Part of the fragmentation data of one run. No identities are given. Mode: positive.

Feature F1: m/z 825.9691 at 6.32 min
825.972/100
823.021/15
349.110/14
823.537/13
824.021/13
191.081/13
361.026/13
567.063/12
823.439/12
523.004/11

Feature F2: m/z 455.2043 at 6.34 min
246.087/100
215.068/73
216.080/50
177.162/27
203.067/26
425.194/25
453.249/24
421.344/19
210.121/17
239.139/16

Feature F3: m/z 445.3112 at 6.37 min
445.313/100
352.348/12
327.233/12
193.095/12
411.282/11
200.102/11
309.092/10
171.117/10
192.090/10
269.154/10

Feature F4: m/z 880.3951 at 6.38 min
880.389/100
820.367/21
455.259/10
271.062/9
314.191/9
727.416/8
817.371/8
260.165/7
381.169/7
285.151/7

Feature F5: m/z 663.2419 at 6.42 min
663.241/100
455.125/26
275.084/15
181.048/12
456.135/12
202.171/12
279.229/11
453.114/11
387.122/10
210.116/10

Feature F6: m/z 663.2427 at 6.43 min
663.235/100
455.129/20
648.206/11
284.025/10
222.919/9
456.138/9
285.091/9
483.007/8
237.975/8
456.190/8

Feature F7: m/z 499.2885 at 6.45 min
216.076/100
499.286/45
260.171/22
313.279/19
281.143/18
179.099/18
199.069/17
241.144/15
393.295/14
293.184/14

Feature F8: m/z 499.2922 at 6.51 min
499.287/100
467.253/23
437.225/23
338.289/21
497.259/21
204.110/20
497.303/19
329.175/17
177.123/17
307.081/17

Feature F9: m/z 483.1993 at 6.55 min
193.087/100
194.089/19
208.114/16
207.098/6
299.161/5
276.284/4
446.284/4
393.137/4
279.937/4
223.087/4

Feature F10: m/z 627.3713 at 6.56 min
595.342/100
627.372/61
596.349/40
435.228/19
439.258/19
625.443/19
525.308/16
173.098/13
476.230/13
407.239/13

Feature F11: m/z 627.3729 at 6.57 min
595.343/100
627.381/29
435.230/24
596.340/20
209.116/15
571.262/14
408.239/14
332.120/14
625.408/12
250.087/12

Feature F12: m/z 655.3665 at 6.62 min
623.339/100
193.086/83
624.343/42
655.367/27
435.233/17
194.092/15
181.088/12
467.260/10
625.342/10
437.206/8

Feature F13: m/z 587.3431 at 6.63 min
227.129/100
228.130/35
397.221/33
415.229/32
177.129/16
318.121/15
430.270/15
250.149/15
399.244/14
417.232/14

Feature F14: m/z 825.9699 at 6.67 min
825.967/100
644.225/13
794.518/12
553.376/11
823.507/11
191.067/11
799.049/11
746.386/10
280.120/10
455.211/10

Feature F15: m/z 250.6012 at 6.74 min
209.118/100
181.087/53
194.090/45
240.028/35
209.043/31
179.069/30
205.023/30
210.121/26
198.061/23
175.007/22

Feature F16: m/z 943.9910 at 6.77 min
943.987/100
425.199/28
426.193/28
745.343/24
175.041/24
254.194/23
200.113/22
682.635/21
684.393/20
793.311/20

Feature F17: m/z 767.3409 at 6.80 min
365.135/100
366.140/23
425.192/12
216.077/6
426.196/4
427.195/3
579.225/2
217.077/2
224.067/2
217.135/2

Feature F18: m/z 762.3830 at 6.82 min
209.115/100
210.121/14
365.137/13
425.199/12
343.151/9
177.092/9
194.093/8
181.085/7
693.997/6
292.854/5

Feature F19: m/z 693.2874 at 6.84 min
219.062/100
193.083/66
216.077/53
224.102/35
184.076/20
366.141/19
440.177/19
194.100/19
275.156/16
217.076/15

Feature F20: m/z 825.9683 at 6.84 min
825.964/100
209.112/20
822.025/16
823.462/16
421.248/14
495.206/13
499.265/12
528.336/11
493.202/11
319.133/11

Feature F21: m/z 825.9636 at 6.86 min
825.961/100
301.191/15
399.333/13
482.179/12
197.135/12
181.120/12
185.094/12
225.102/12
221.136/11
471.901/11

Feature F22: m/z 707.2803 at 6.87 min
365.135/100
366.135/30
252.172/12
367.145/12
390.080/11
547.704/11
601.269/11
424.198/11
705.439/11
500.808/10

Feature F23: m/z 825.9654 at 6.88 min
825.962/100
193.086/38
365.135/20
633.278/19
243.116/19
469.172/18
385.110/18
200.093/18
217.074/17
316.179/16

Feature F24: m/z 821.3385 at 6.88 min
216.075/100
247.093/39
499.191/33
500.197/31
821.341/28
217.080/25
409.161/24
568.231/21
569.225/20
184.066/20

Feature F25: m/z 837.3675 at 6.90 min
209.118/100
807.988/45
521.213/44
584.270/26
181.085/22
257.309/21
267.119/21
467.695/20
194.094/20
481.277/20

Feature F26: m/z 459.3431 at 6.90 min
459.340/100
281.145/22
287.229/22
301.098/20
323.258/18
170.869/17
219.211/16
203.177/16
207.138/16
457.368/16

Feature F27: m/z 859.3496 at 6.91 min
859.351/100
607.254/34
637.247/9
575.224/9
216.076/8
469.219/7
608.252/7
229.080/7
855.579/7
178.105/7

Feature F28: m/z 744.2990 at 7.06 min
520.246/100
591.257/51
592.264/51
521.250/48
505.224/45
744.290/44
184.074/37
492.252/34
531.232/24
460.224/24

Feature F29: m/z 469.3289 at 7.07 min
469.326/100
423.324/38
405.315/19
233.151/14
424.322/13
389.259/13
384.215/12
271.208/10
285.215/10
231.170/10

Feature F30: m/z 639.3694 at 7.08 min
607.340/100
639.372/59
421.219/42
608.339/34
193.095/19
463.118/19
229.142/19
201.167/17
451.260/17
287.156/16

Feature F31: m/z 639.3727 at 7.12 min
607.344/100
639.372/98
608.340/45
421.219/35
435.237/34
609.362/26
451.265/23
637.394/15
211.093/10
419.235/10

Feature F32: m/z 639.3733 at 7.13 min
607.343/100
639.375/69
608.351/34
435.231/23
467.254/22
421.218/19
397.261/19
451.265/17
457.364/14
419.231/13

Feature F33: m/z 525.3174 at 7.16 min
184.071/100
523.311/25
341.309/23
506.358/23
201.163/22
247.236/20
322.170/18
199.032/17
218.197/16
221.131/16

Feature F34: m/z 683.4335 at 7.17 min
683.425/100
681.428/11
209.116/10
183.112/9
303.116/9
255.160/9
679.301/9
185.076/9
248.132/9
441.124/9

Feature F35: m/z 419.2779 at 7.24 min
419.276/100
189.163/11
209.115/9
227.113/9
216.103/8
258.156/8
277.143/8
370.074/8
195.101/7
334.172/6

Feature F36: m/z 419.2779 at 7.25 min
419.276/100
184.072/14
241.193/14
191.183/13
209.092/13
288.253/13
361.216/11
398.363/11
315.083/11
234.859/11

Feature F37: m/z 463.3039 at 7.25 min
463.302/100
223.144/13
268.891/11
290.913/11
279.116/10
433.172/10
289.073/9
445.232/9
355.296/8
368.357/7

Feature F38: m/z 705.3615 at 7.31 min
193.085/100
184.077/29
705.360/26
408.154/26
216.074/20
645.353/19
703.486/17
453.261/17
431.279/16
274.162/15

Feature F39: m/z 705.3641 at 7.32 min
184.075/100
193.084/74
216.076/24
566.546/16
430.270/16
363.285/15
185.074/15
645.339/13
455.234/13
431.279/12

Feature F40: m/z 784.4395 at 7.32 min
337.274/100
272.166/63
290.179/42
185.132/37
332.191/34
350.191/26
184.075/25
781.484/25
209.117/24
356.270/24

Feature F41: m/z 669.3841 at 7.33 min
637.358/100
669.377/62
638.356/34
667.439/27
451.225/23
435.229/17
481.278/17
468.267/12
225.109/12
639.354/9

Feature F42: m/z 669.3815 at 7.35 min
637.357/100
669.381/48
638.367/26
451.232/14
435.240/13
481.280/9
193.086/9
467.265/8
667.428/8
450.251/7

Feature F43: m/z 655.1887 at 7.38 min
595.171/100
597.168/62
596.170/41
209.117/41
626.151/34
566.731/19
653.481/14
621.370/14
356.140/11
451.300/11

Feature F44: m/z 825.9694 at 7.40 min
825.963/100
822.014/20
184.072/17
231.135/14
567.252/14
823.057/13
414.175/13
235.166/12
708.082/12
188.117/12

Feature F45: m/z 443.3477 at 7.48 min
425.345/100
343.268/99
253.195/82
185.127/78
229.162/77
427.327/77
197.085/75
285.192/75
276.157/72
407.328/71

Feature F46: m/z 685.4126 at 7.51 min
621.359/100
653.385/96
685.416/80
654.389/37
435.234/30
622.362/30
497.308/19
682.457/17
655.385/9
683.445/8

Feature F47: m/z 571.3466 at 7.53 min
399.236/100
227.127/77
383.245/54
381.242/27
223.132/18
228.129/16
422.163/16
200.149/16
381.216/16
353.233/15

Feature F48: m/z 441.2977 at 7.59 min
189.162/100
207.119/63
331.131/58
183.129/56
211.146/54
191.181/53
335.191/49
358.235/49
242.130/47
182.116/46

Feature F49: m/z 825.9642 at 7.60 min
825.968/100
184.079/15
209.116/13
486.250/12
559.276/11
824.414/10
432.264/10
211.099/10
675.364/10
393.183/9

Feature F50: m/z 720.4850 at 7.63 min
184.074/100
717.493/18
235.089/17
551.496/17
227.035/17
209.018/16
464.268/15
276.167/15
479.267/15
552.515/15

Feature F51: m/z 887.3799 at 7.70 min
209.117/100
630.251/94
413.158/56
414.166/37
355.157/31
885.441/29
827.348/28
539.215/26
631.233/26
181.087/25

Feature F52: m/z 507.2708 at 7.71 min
507.271/100
359.184/8
231.137/6
427.037/6
275.159/5
265.141/4
407.803/4
395.274/4
312.201/4
505.347/4

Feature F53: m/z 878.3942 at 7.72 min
221.117/100
193.084/91
630.241/52
372.159/35
371.147/34
222.121/24
191.068/21
209.116/20
534.281/20
327.126/17

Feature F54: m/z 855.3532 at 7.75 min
381.131/100
193.082/55
855.354/33
630.227/29
359.158/28
809.009/27
601.238/24
355.148/23
234.979/23
723.326/23

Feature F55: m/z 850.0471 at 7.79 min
808.000/100
184.072/24
809.001/20
193.087/15
221.116/9
194.092/6
551.510/4
209.115/4
192.078/4
795.331/3

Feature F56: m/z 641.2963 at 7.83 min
641.298/100
581.282/12
493.196/9
639.455/7
639.239/5
582.276/5
609.303/4
609.258/4
535.242/4
504.211/4

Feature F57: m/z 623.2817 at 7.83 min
564.236/100
589.246/64
607.265/62
595.253/58
550.239/37
549.253/35
535.223/34
293.137/31
169.090/30
621.356/30

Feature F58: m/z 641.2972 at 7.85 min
641.293/100
552.227/18
553.239/18
639.253/17
181.082/15
493.190/14
639.450/12
580.223/11
609.272/9
581.277/9

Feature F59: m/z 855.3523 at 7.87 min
602.247/100
571.228/82
603.252/34
193.085/28
205.119/24
587.231/22
209.079/16
796.335/13
604.267/12
795.349/12

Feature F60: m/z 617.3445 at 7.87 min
193.087/100
557.318/43
194.095/15
216.078/12
617.338/12
558.338/11
559.314/10
540.434/10
598.593/9
397.277/9

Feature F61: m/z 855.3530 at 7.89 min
602.246/100
603.220/87
571.237/70
604.227/37
661.226/35
193.089/32
795.335/31
194.088/30
795.292/29
587.222/29

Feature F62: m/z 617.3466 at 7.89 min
193.086/100
557.320/30
558.324/27
368.217/23
238.171/20
335.225/20
215.069/19
615.047/17
337.101/17
247.099/15

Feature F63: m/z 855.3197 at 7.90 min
855.317/100
603.219/39
193.083/11
209.118/11
604.223/10
602.248/9
795.303/7
809.001/6
194.092/6
571.234/5

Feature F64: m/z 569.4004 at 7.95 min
569.404/100
209.120/38
567.260/36
178.098/25
219.176/19
470.376/19
567.360/19
510.334/18
289.090/18
191.061/17

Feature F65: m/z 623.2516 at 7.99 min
536.239/100
491.203/63
537.248/41
623.252/37
563.244/22
519.230/17
579.260/12
565.284/12
502.252/11
564.226/10

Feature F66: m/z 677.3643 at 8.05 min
231.064/100
441.185/61
411.176/51
210.119/49
194.093/42
442.183/26
550.251/26
617.409/25
412.175/25
549.263/24

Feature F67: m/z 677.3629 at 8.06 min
231.063/100
549.246/80
411.178/43
232.069/28
360.231/26
632.251/25
364.229/24
453.332/22
216.081/21
210.125/20

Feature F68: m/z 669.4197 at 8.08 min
669.415/100
497.310/33
451.265/23
582.276/17
567.267/10
452.266/10
592.156/10
209.114/9
398.260/9
357.253/9

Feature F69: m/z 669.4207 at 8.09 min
669.417/100
451.263/42
497.307/22
667.478/12
193.085/9
592.155/6
452.273/6
652.182/6
498.329/5
398.266/5

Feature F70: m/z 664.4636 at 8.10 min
397.255/100
519.326/51
347.220/41
273.179/32
291.206/26
217.192/26
398.265/25
383.238/25
379.243/22
219.102/18

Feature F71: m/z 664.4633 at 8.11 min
397.256/100
273.184/63
411.272/56
365.234/39
519.322/36
552.362/31
352.278/27
551.349/26
189.132/22
229.147/22

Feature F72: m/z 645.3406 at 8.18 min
482.349/100
220.176/94
221.190/94
584.331/93
625.452/90
321.202/89
476.238/88
353.223/85
521.225/84
410.347/83

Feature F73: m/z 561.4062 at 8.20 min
353.136/100
559.373/96
251.234/96
209.112/74
216.076/74
186.101/72
213.132/71
251.183/71
313.210/67
204.072/66

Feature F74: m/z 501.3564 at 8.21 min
501.351/100
181.120/27
193.160/21
247.206/19
321.263/18
227.102/17
182.133/17
353.141/16
319.225/15
499.352/15

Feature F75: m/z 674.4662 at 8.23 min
323.186/100
267.121/45
415.180/39
433.192/26
471.234/24
527.302/13
268.130/12
411.184/11
528.315/10
473.253/10

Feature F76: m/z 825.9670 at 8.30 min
825.965/100
184.071/25
710.449/21
504.276/18
541.361/17
823.478/17
824.006/16
194.099/14
423.274/14
577.304/14

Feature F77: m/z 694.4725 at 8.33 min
581.238/100
411.271/74
428.270/30
694.464/30
347.229/29
581.383/28
581.357/25
637.290/24
429.284/23
582.378/23

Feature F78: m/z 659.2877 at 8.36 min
659.288/100
533.252/10
573.241/8
493.409/8
529.255/7
593.283/7
610.852/7
629.232/7
526.182/7
574.251/6

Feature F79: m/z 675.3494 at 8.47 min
231.063/100
411.177/74
441.187/36
600.152/30
232.064/21
673.458/17
216.075/16
439.172/14
412.180/14
194.092/13

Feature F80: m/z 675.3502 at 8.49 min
231.063/100
600.151/78
411.176/64
561.221/61
602.160/51
637.243/45
441.189/25
601.152/24
201.045/23
193.087/23

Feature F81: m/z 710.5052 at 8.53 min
533.349/100
501.321/85
565.371/52
534.344/39
502.322/31
379.249/29
411.273/28
403.243/27
582.394/24
347.221/23

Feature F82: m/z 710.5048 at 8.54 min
533.352/100
501.321/72
565.376/34
534.354/33
502.326/27
379.249/26
503.331/25
566.377/21
397.264/19
550.377/18

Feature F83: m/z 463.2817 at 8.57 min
463.279/100
355.226/48
356.228/21
186.137/10
355.370/10
257.978/10
259.240/9
418.369/9
215.148/9
407.336/9

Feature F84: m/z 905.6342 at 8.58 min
405.312/100
407.331/83
451.316/76
213.162/51
469.329/51
423.321/51
249.150/49
433.307/47
219.175/41
406.319/40

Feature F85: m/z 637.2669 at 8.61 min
550.257/100
491.206/39
577.238/36
551.264/20
492.210/17
637.261/13
534.254/13
502.237/10
635.285/9
579.250/9

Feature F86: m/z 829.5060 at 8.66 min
829.510/100
825.969/84
783.454/80
827.962/70
743.441/68
784.469/52
703.399/45
704.399/37
811.496/36
701.422/35

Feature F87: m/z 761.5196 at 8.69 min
429.369/100
411.360/48
315.143/19
598.489/18
412.362/17
184.071/15
430.381/9
591.535/8
623.490/8
415.247/8

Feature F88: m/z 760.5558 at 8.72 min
272.260/100
184.072/76
290.249/62
598.490/50
599.495/50
528.473/41
273.221/34
275.243/31
308.259/31
597.486/29

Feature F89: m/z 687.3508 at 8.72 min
193.085/100
194.092/40
408.157/16
627.326/12
409.156/10
628.327/7
393.138/6
487.151/6
195.097/5
685.398/5

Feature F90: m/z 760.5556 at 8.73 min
184.073/100
272.259/28
598.489/22
597.491/19
308.256/16
599.493/15
273.225/15
257.223/13
290.246/12
544.473/10

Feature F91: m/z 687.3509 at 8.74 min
193.086/100
627.325/17
408.155/15
194.090/8
685.494/7
221.125/6
296.123/6
428.429/6
501.388/6
313.275/5

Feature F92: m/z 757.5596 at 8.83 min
184.074/100
483.310/36
484.312/25
501.321/21
437.307/20
465.302/18
455.312/14
502.325/9
438.303/8
466.301/7

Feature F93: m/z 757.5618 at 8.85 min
184.073/100
483.308/34
484.313/10
501.320/10
437.305/9
465.299/8
257.224/8
599.507/8
419.294/6
455.314/6

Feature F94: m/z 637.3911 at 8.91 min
211.097/100
637.388/83
212.101/41
271.118/26
576.387/23
525.260/20
635.454/19
502.332/18
523.254/16
465.242/16

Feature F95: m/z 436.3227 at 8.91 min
436.321/100
364.281/16
211.147/15
217.122/14
278.211/13
212.150/12
311.110/12
306.978/11
215.142/11
362.089/11

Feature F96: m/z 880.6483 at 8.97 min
451.318/100
452.319/22
262.254/12
469.332/7
250.252/5
263.256/5
378.328/4
516.479/4
193.085/3
379.328/3

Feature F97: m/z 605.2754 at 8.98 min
605.277/100
545.256/13
546.254/6
487.251/4
547.265/4
177.053/3
573.241/2
532.254/2
603.426/1
602.567/1

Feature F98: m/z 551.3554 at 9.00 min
551.359/100
491.331/62
185.080/41
439.228/29
379.205/23
549.332/13
440.233/12
492.339/12
437.218/9
325.087/8

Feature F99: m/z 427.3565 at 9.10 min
427.354/100
409.348/21
247.088/18
195.120/17
391.337/17
238.164/17
315.233/16
258.225/16
221.199/16
313.136/16

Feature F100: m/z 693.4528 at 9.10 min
693.454/100
691.523/21
691.629/20
691.473/19
691.440/17
437.221/17
505.350/15
551.503/13
690.599/11
576.541/10

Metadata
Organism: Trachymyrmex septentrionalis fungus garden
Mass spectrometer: maXis
Study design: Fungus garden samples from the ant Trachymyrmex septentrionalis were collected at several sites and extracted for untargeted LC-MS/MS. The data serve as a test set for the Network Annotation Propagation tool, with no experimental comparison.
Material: fungus garden
Method: C18 reversed phase, ESI, maXis Q-TOF
Extract: dichloromethane/methanol
Data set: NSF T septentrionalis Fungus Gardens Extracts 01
